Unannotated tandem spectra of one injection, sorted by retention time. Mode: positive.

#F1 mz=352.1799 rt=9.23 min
big peaks [above 30% of base peak]: 189.0042 311.1486 311.1910 327.1680 329.1594 329.2020 330.1662 331.1588 350.2740. mid-size peaks [10-30%]: 132.9960 153.0000 163.0750 167.0391 184.0432 190.9942 199.0295 205.0127 213.0227 241.0762 259.0804 293.1727 313.0934 313.1495 325.1428 331.3127 334.2244 343.7920 352.1815.

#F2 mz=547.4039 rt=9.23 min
big peaks [above 30% of base peak]: 311.1894 329.2020 547.4054. mid-size peaks [10-30%]: 293.1857 312.1946 330.2039. small peaks [below 10%]: 86.1047 173.0775 196.2207 219.1789 244.9581 245.8446 251.0991 270.2798 294.1931 311.0674 313.1876 329.1313 329.2594 375.1742 397.7646 402.3217 412.1183 427.2761 429.2299 482.6698 496.7443 545.3626.

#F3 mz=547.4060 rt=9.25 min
big peaks [above 30% of base peak]: 293.1771 311.1892 329.2003 547.4078. mid-size peaks [10-30%]: 312.1976 330.2118. small peaks [below 10%]: 137.0638 190.0360 219.1519 219.1781 222.0506 270.2789 270.9402 277.9633 325.0169 327.2997 330.1492 353.2628 353.2879 384.2650 417.2837 419.3235 424.7863 481.1216 489.7854 523.1705 538.9932 545.3467.

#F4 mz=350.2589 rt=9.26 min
big peaks [above 30% of base peak]: 331.2171 350.2596. mid-size peaks [10-30%]: 239.2391 313.2032 313.2671. small peaks [below 10%]: 110.1035 112.0232 123.0305 125.0024 130.9987 149.0115 165.1671 167.0414 207.0751 223.0538 227.0493 231.1506 240.1569 295.1950 297.1899 311.1913 314.2017 314.2960 329.1618 331.6648 332.2173 335.2136 343.2713.

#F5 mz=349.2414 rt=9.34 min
big peaks [above 30% of base peak]: 119.0851 249.0751 313.2056 329.2504 331.2154. mid-size peaks [10-30%]: 91.0506 95.0868 109.1003 121.0979 137.0298 145.0917 147.1153 163.1465 167.0262 171.1341 187.1494 195.0702 201.0449 203.1303 211.0704 239.2413 249.1852 259.1642 261.0856 278.1100 331.2858 332.2300 335.2300.

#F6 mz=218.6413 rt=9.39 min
big peaks [above 30% of base peak]: 149.0125 167.0249 207.1305. mid-size peaks [10-30%]: 97.1083 131.0033 151.1541 217.1073. small peaks [below 10%]: 83.0871 91.0548 100.9860 107.0892 111.1195 135.0985 136.9244 139.1461 150.0199 183.1778 198.1324 208.1237.

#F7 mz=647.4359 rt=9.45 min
big peaks [above 30% of base peak]: 343.1963 361.2048. mid-size peaks [10-30%]: 344.1977 362.2125. small peaks [below 10%]: 193.0497 211.0638 223.0683 343.1426 345.2036 346.2113 347.1922 361.1111 384.2233 647.4327.

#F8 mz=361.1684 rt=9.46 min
big peaks [above 30% of base peak]: 189.0071 229.0375 359.1712 361.1669. mid-size peaks [10-30%]: 130.9961 140.9853 164.9996 167.0011 169.0153 177.0229 179.0123 183.0311 193.0546 195.0331 199.0029 201.0201 203.0167 223.0247 225.0204 235.0632 237.0430 239.0557 265.0767 266.0788 305.1049 337.1673 337.2120 359.2168.

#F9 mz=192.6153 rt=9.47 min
big peaks [above 30% of base peak]: 164.0804 181.1075. mid-size peaks [10-30%]: 79.0494 135.0405 148.0307 150.0650 151.0720 157.0709 171.0802 185.1339 190.1144. small peaks [below 10%]: 93.0704 95.0847 97.0687 108.0892 113.0376 114.0327 119.0204 128.0552 134.0543 143.0900 152.9358 158.0614 168.1188 172.0958 173.0871 181.0533 186.1867.

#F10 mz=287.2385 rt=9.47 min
big peaks [above 30% of base peak]: 287.2394. mid-size peaks [10-30%]: 85.1010 105.0656 107.0477 111.1180 112.1236 131.0815 144.0873 176.1195 269.2264 271.9103 282.0511 285.2897. small peaks [below 10%]: 115.0551 121.0927 157.1051 161.0978 175.0918 185.1325 187.1514 203.1833 216.8871 226.2056 243.2073 244.2321.

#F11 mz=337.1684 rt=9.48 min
big peaks [above 30% of base peak]: 189.0071 337.1689. mid-size peaks [10-30%]: 171.0311 203.0224 225.0436 335.1522. small peaks [below 10%]: 130.0812 132.9968 140.9851 156.0148 156.9959 157.0152 159.0088 174.9910 175.9857 176.9907 179.0367 185.0088 192.1799 198.9997 205.0137 207.1289 222.0056 225.0157 229.0381 256.0725 303.2166 308.8662.

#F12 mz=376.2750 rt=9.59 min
big peaks [above 30% of base peak]: 339.2224 376.2775. mid-size peaks [10-30%]: 265.2524 339.2900 340.2254 357.2304 357.2990. small peaks [below 10%]: 83.0828 112.1317 121.0645 121.0921 149.0118 167.0312 209.0837 221.9881 223.0566 238.0759 266.2521 288.1589 335.1672 337.1751 340.2977 341.1446 341.2291 349.3404 352.1929 355.1960 355.7723.

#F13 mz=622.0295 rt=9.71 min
big peaks [above 30% of base peak]: 622.0272. small peaks [below 10%]: 125.9942 164.9601 187.0111 203.0220 212.9115 220.0155 243.9570 245.9471 252.9316 269.9351 270.9302 270.9870 289.9518 331.9638 337.2024 393.9698 413.9705 415.9822 433.9872 452.9903 457.9735 473.3204 478.0020 540.0119 550.0769 558.0180 619.4019.

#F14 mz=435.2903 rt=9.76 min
big peaks [above 30% of base peak]: 169.0266. mid-size peaks [10-30%]: 112.9993 170.0307. small peaks [below 10%]: 83.0841 95.0892 161.9838 184.0727 191.0027 209.8751 213.0045 217.9837 226.7895 244.9396 246.9220 259.9730 264.9541 276.2921 283.8741 308.1219 327.8363 330.8943 337.2059 346.8275 354.1939 390.2684 397.2319 399.2369 433.2610.

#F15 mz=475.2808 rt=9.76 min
big peaks [above 30% of base peak]: 475.2845. mid-size peaks [10-30%]: 101.0263 203.0250 209.0137 251.0504 255.1142 363.1655. small peaks [below 10%]: 123.1180 134.9685 134.9824 152.9823 157.1032 221.2304 260.8797 315.8107 324.9707 351.2710 397.1895 406.2979 422.2524 438.0840 443.2338 445.1043 445.3268 455.1632 459.2801 473.3051 473.3330.

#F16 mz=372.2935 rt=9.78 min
big peaks [above 30% of base peak]: 372.2944. mid-size peaks [10-30%]: 268.3073 283.2490 326.2882 329.8238. small peaks [below 10%]: 97.0952 123.0078 139.9838 156.9764 160.9893 171.0220 215.0219 215.1516 216.9745 244.2667 275.8938 284.8189 286.8607 323.9066 327.2877 341.4047 342.3497 349.8333 368.0635 368.2906 368.8718 370.3128 370.4307.

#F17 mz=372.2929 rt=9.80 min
big peaks [above 30% of base peak]: 372.2960. mid-size peaks [10-30%]: 83.0804 240.1244 268.3088 271.1846 309.2531 326.2870. small peaks [below 10%]: 84.0884 140.9896 153.1220 198.9652 211.0295 221.8365 240.0350 241.1767 242.8767 265.8964 283.2464 284.8171 326.0040 355.2877 360.9371 369.0063 370.3090.

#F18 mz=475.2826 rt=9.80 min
big peaks [above 30% of base peak]: 475.2784. mid-size peaks [10-30%]: 226.0670 341.3112 465.2240 473.3307. small peaks [below 10%]: 81.0719 90.9777 117.0951 134.9304 134.9827 145.1222 152.8908 152.9954 172.0470 203.8882 229.0534 242.9878 268.9579 342.3027 349.1100 363.1727 370.2384 375.9083 420.2418 439.2407 472.3271 472.7491 473.2842.

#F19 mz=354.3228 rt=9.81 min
big peaks [above 30% of base peak]: 184.0753 264.2711 343.7910. mid-size peaks [10-30%]: 111.1215 121.0719 185.0751 225.1061 265.2677 281.9900 295.2880 313.2826 331.2853 332.3081 332.8065 344.3151. small peaks [below 10%]: 117.0753 149.1329 186.9802 212.9384 217.0744 286.9027 313.1429 313.2589 316.9042 326.0119 331.3137 349.3183 351.2246.

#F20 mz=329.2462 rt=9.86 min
big peaks [above 30% of base peak]: 329.2431. mid-size peaks [10-30%]: 121.0844 131.0887 133.1023 149.0524 163.1459 194.8708 212.9376 217.1929 233.1506 235.1705 263.8895 271.2065 286.9177. small peaks [below 10%]: 146.1050 149.0978 149.1364 169.1048 185.1313 201.1622 210.7669 210.8876 247.2121 249.1827 257.8993 280.9038 281.9057 327.1106.

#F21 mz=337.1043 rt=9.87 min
big peaks [above 30% of base peak]: 83.0230 129.0558 146.0551 161.1344 162.9260 174.9003 193.0307 209.0325 221.8915 235.1258 265.8967 268.0250 278.2392 281.1898 288.8534 290.2578 294.8171 313.1953 325.2052 325.9572 331.2031 334.8235 335.1667 335.2191 335.2527. mid-size peaks [10-30%]: 294.8868.

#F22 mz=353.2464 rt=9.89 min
big peaks [above 30% of base peak]: 184.0702 351.2255 353.2458. mid-size peaks [10-30%]: 89.0624 95.0157 113.0778 125.0047 131.0887 140.9264 171.0851 232.9845 256.2693 257.0994 263.0706 264.2606 264.2796 284.9415 312.9978 313.1844 313.2884 314.2161 331.2906 332.3006 334.9329 343.2886 343.7958 344.7988 345.2617.

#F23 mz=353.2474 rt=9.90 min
big peaks [above 30% of base peak]: 184.0746 343.2923. mid-size peaks [10-30%]: 85.1031 86.0976 109.0931 131.0886 132.9211 133.0889 156.9884 184.0464 203.1777 233.1482 256.2615 264.2684 265.2745 267.1970 289.2159 309.1259 312.2586 315.1902 331.3021 332.3141 334.7163 335.1205 343.8099 344.2893 347.8375 353.2487.

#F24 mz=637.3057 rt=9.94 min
big peaks [above 30% of base peak]: 581.2471 637.3100. mid-size peaks [10-30%]: 239.2509 260.9984 337.0127 469.1248 488.7221 525.2057 533.9797 572.9778 575.6046 594.6945. small peaks [below 10%]: 205.0888 239.0475 319.8586 349.2243 393.0405 393.0917 482.8242 488.3289 494.1272 496.0488 523.9688 525.1744 526.1812 571.8265 582.2415 618.5488.

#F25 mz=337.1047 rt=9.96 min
big peaks [above 30% of base peak]: 331.2162 335.2560 337.1033. mid-size peaks [10-30%]: 121.1067 205.1200 295.1978 303.2369 312.2434. small peaks [below 10%]: 80.9454 85.0928 88.0481 105.0152 135.0125 151.1510 153.1219 212.1989 251.1075 254.8772 258.8703 275.2577 277.1786 285.2310 291.8589 294.8729 310.8425 313.2010 314.7592 331.7500.

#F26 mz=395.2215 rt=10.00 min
big peaks [above 30% of base peak]: 173.0128 177.0060 189.0095 349.1894 367.2000 372.2043 393.2990. mid-size peaks [10-30%]: 131.0007 143.0015 145.0164 174.9891 176.9893 184.9863 187.0036 191.0023 191.0188 195.0705 313.1640 314.1694 331.1798 350.1972 351.1818 353.2823 368.2041 369.1940 373.2098 374.2021 395.2186.

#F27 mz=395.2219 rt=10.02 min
big peaks [above 30% of base peak]: 174.9911 189.0055 367.2014 372.2045 393.2976. mid-size peaks [10-30%]: 143.0019 158.9951 177.0061 184.9858 198.9996 205.0379 313.1664 331.1791 349.1923 351.1849 354.1925 368.2007 369.1888 373.2078 374.2007. small peaks [below 10%]: 131.0005 139.9978 155.0384 173.0117 185.0131 187.0292 350.1961 395.2276.

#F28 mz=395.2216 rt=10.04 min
big peaks [above 30% of base peak]: 174.9883 189.0047 331.1808 349.1896 367.1995 372.2052 393.2982. mid-size peaks [10-30%]: 130.9996 134.9960 143.0026 145.0157 173.0105 177.0063 185.0143 187.0301 191.0265 199.0006 199.0276 219.0461 313.1671 333.1763 347.1879 350.1948 351.1860 368.1997 369.2092 374.2023 395.2247.

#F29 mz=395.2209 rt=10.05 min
big peaks [above 30% of base peak]: 367.2013 372.2058 393.2988. mid-size peaks [10-30%]: 174.9915 189.0061 331.1770 349.1886 374.2028. small peaks [below 10%]: 130.9991 140.9858 153.0230 157.0188 173.0139 177.0046 185.0120 187.0231 213.0437 313.1673 332.1745 333.1776 350.1885 351.1830 353.2866 354.1946 368.1993 369.2017 373.2025 390.2130.

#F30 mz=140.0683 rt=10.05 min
big peaks [above 30% of base peak]: 140.0702. mid-size peaks [10-30%]: 96.0732 114.0940 116.9700. small peaks [below 10%]: 97.0806 118.9702 121.9585.

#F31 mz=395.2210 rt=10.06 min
big peaks [above 30% of base peak]: 349.1896 367.1992 372.2052 393.2975. mid-size peaks [10-30%]: 173.0092 174.9905 189.0062 191.0229 331.1791 351.1884 369.2006 374.1975 390.2175. small peaks [below 10%]: 184.9913 185.0107 203.0190 211.0806 213.0445 313.1747 331.2201 332.1731 354.1960 368.2040 370.1960 373.2115 375.1957 391.2184 395.2209.

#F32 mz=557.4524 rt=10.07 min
big peaks [above 30% of base peak]: 301.2118. mid-size peaks [10-30%]: 302.2183. small peaks [below 10%]: 119.0201 134.1060 170.9920 198.9689 218.8970 264.2686 275.7064 299.8616 303.2066 303.2303 322.6852 331.1996 369.3451 380.9296 382.8231 407.2689 415.3568 426.3209 451.3203 460.9820 484.2174 516.6837 518.3529 534.8694 549.3270 554.2839.

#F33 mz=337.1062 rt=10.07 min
big peaks [above 30% of base peak]: 331.2188 337.1039. mid-size peaks [10-30%]: 170.9444 252.9102 294.2314 295.2527 303.2301 313.1870 335.2197. small peaks [below 10%]: 154.0469 163.1473 202.9002 257.2367 258.2453 270.9776 285.7292 308.8678 313.2159 314.8178 330.9470 331.8409 332.2172 333.2086 333.8427 333.8758 334.2113 335.1542 335.1793.

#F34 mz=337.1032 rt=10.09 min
big peaks [above 30% of base peak]: 331.2180 337.1019. mid-size peaks [10-30%]: 113.0907 115.0635 195.0999 208.1703 239.2368 257.2012 285.2347 288.8996 294.2327 294.7402 303.2417 303.7257 310.8498 313.2129 315.2487 322.2505 323.2317 332.1778 335.2180. small peaks [below 10%]: 253.0598 263.2490 285.7267 290.2096 305.1097 312.2353 315.8271.

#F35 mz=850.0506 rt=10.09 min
big peaks [above 30% of base peak]: 331.2169 807.9969. mid-size peaks [10-30%]: 313.2049 432.9728 551.4262 850.0402. small peaks [below 10%]: 114.9512 159.9869 184.0716 228.9874 330.0690 340.9316 359.2151 359.9625 363.1932 367.1978 388.9760 404.8195 475.2600 551.4565 675.9634 676.0237 723.4805 807.6871 808.8843 808.9982 810.0040 841.5579.

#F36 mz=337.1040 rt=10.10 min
big peaks [above 30% of base peak]: 331.2153 337.1021. mid-size peaks [10-30%]: 111.1170 312.2393. small peaks [below 10%]: 95.0847 196.0952 229.0753 256.9177 271.0299 275.2628 294.2420 305.3526 319.2278 332.2101 333.2261 333.8623.

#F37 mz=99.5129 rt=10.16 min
big peaks [above 30% of base peak]: 88.0052 88.0242 97.0104. mid-size peaks [10-30%]: 96.0090 97.0274.

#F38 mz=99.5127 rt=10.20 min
big peaks [above 30% of base peak]: 78.9980 88.0040 89.0017 97.0042.

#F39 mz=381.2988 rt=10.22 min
big peaks [above 30% of base peak]: 357.1934 381.2990. mid-size peaks [10-30%]: 143.0005 174.9897 185.0107 189.0072 199.0275 203.0198 339.1808 341.1774 358.2027 359.1863. small peaks [below 10%]: 140.9857 145.0159 157.0158 167.0384 169.0133 185.0419 187.0046 191.0031 205.0151 213.0406 223.1008 337.1711 338.3433 340.1879 360.1936 379.2888.

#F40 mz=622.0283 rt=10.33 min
big peaks [above 30% of base peak]: 622.0289. mid-size peaks [10-30%]: 415.9720. small peaks [below 10%]: 185.9514 195.1478 212.9167 226.0751 227.9254 234.0113 240.0914 243.9395 246.9252 247.1501 247.9315 269.9581 309.9526 370.4235 371.9604 393.9636 413.9802 441.1370 475.9995 477.9927 537.1727 539.9988 558.0281 586.5119 619.3748 620.3782.

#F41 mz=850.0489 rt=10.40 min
big peaks [above 30% of base peak]: 807.9997. mid-size peaks [10-30%]: 184.0545 297.9946 299.9203 306.2718 326.2724 337.9412 372.0031 379.7599 385.2751 519.2196 523.9505 527.2239 537.6802 602.3992 673.2491 725.5415 737.1382 788.9793 808.4659 808.9796 827.0192 847.6378 848.5414. small peaks [below 10%]: 191.0174 739.1368 742.9577 817.5524.

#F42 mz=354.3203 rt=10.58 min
big peaks [above 30% of base peak]: 184.0750 331.3031 343.2818. mid-size peaks [10-30%]: 75.0273 94.9772 97.1036 123.0889 149.0998 225.0974 264.2707 276.2480 313.3052 322.0177 332.3058 344.2873. small peaks [below 10%]: 87.0275 188.1220 194.1894 197.0403 249.1879 254.8386 257.2292 265.2772 302.1292 314.2822 336.3259 348.0766 349.3066.

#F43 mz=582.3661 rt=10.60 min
big peaks [above 30% of base peak]: 582.3695. mid-size peaks [10-30%]: 579.8882. small peaks [below 10%]: 80.9499 87.0461 98.9828 136.9289 172.1406 173.0240 200.1238 203.1294 206.1410 228.8317 229.1365 248.1721 313.0651 352.1557 389.2228 393.1255 417.2512 506.0183 517.6675 520.1382 533.4462 537.7180 543.0535 559.3641 580.3842 580.4269.

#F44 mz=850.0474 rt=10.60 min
big peaks [above 30% of base peak]: 184.0757 808.0009. mid-size peaks [10-30%]: 175.9892 196.0566 245.9426 264.2646 337.9389 487.3717 492.7847 499.4165 563.9667 582.8824 655.9889 676.0037 693.9960 808.9943 810.0066 825.0442. small peaks [below 10%]: 163.1048 297.9402 317.9383 368.7513 502.0771 583.9487 706.4061 807.8069 846.5660 846.6798.

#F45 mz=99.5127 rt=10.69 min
big peaks [above 30% of base peak]: 87.0009 88.0049 97.0088. mid-size peaks [10-30%]: 98.0011.

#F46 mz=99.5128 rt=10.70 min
big peaks [above 30% of base peak]: 88.0073 97.0105. mid-size peaks [10-30%]: 98.0032.

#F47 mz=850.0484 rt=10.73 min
big peaks [above 30% of base peak]: 808.0019. mid-size peaks [10-30%]: 809.0176 850.0416. small peaks [below 10%]: 183.9650 184.0772 192.8934 248.9221 255.9423 292.2992 320.9223 327.0356 337.9404 451.9539 457.9486 552.8109 563.8766 570.0334 577.8395 641.0726 675.5215 675.9743 693.9936 698.9686 712.6274 769.5251 784.0408 811.3649 846.6331.

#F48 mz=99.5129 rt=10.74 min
big peaks [above 30% of base peak]: 97.0094. mid-size peaks [10-30%]: 79.0016 88.0040 95.9997. small peaks [below 10%]: 92.9466.

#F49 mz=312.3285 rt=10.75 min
big peaks [above 30% of base peak]: 312.3284. mid-size peaks [10-30%]: 270.2848. small peaks [below 10%]: 88.0724 112.0397 115.9754 135.1173 150.9263 210.9749 223.1260 235.9524 255.1625 269.2968 269.9651 284.2928 290.8387 293.8646 305.8694 309.8523 310.2919.

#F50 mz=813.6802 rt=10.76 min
big peaks [above 30% of base peak]: 184.0746. mid-size peaks [10-30%]: 185.0770 813.6902. small peaks [below 10%]: 98.9855 119.0880 125.0019 173.0101 184.0356 195.1611 337.2039 354.8339 380.7633 412.7509 440.7887 506.5085 559.2498 627.5407 630.5697 631.5705 704.9813 750.5184 775.4949 791.2309 810.5057 810.6007 811.5867 811.6494 811.6939.

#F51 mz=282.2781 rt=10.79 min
big peaks [above 30% of base peak]: 83.0845 151.1097 228.9035 230.8650 261.8917 279.8979. mid-size peaks [10-30%]: 79.0534 82.9434 97.9941 111.1136 116.9715 168.9987 180.1770 225.9034 240.0592 251.9123 252.9155 256.8916 262.0078.

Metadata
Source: Mus musculus
Mass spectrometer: maXis
Material: small intestine
Study: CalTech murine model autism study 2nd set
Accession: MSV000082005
